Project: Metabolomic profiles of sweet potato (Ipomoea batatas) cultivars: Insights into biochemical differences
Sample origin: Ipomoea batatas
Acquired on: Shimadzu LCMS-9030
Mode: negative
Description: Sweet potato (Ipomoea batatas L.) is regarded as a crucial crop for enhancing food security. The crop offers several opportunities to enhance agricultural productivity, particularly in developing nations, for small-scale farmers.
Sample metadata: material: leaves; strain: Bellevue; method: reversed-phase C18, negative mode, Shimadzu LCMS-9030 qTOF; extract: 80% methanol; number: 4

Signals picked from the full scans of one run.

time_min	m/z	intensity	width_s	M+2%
0.39	146.938	9.3e2	9	-
0.49	160.842	1.2e3	1	-
0.50	226.966	1.4e3	1	-
0.50	162.839	1.1e3	1	-
0.50	322.942	1.8e3	1	-
0.50	340.947	1.5e3	2	-
0.50	324.940	1.0e3	2	-
0.50	304.909	8.3e2	3	-
0.51	380.927	2.2e3	2	-
0.51	494.908	1.6e3	1	-
0.51	263.932	1.4e3	2	-
0.51	495.910	1.1e3	1	-
0.51	389.887	1.1e3	2	-
0.51	454.927	1.1e3	1	-
0.51	234.935	9.2e2	2	-
0.51	264.928	2.6e3	2	-
0.51	376.911	1.9e3	2	-
0.51	378.908	1.7e3	1	-
0.51	418.891	1.5e3	2	36
0.51	458.871	1.1e3	2	-
0.51	377.912	1.0e3	2	-
0.51	464.894	9.2e2	2	-
0.51	462.898	8.6e2	2	-
0.51	674.890	1.1e3	2	-
0.52	417.892	9.1e2	3	-
0.52	615.902	8.2e2	1	-
0.52	628.887	1.9e3	2	68
0.52	654.883	1.6e3	2	-
0.52	730.881	1.5e3	2	-
0.52	656.884	1.4e3	2	-
0.52	816.863	1.3e3	1	48
0.52	701.887	1.2e3	1	-
0.52	657.882	1.1e3	2	-
0.52	617.901	9.1e2	1	-
0.52	742.867	8.6e2	1	-
0.52	931.347	8.1e2	1	-
0.52	541.903	3.1e3	2	-
0.52	513.906	2.9e3	2	-
0.52	587.907	2.1e3	2	-
0.52	760.874	2.0e3	1	32
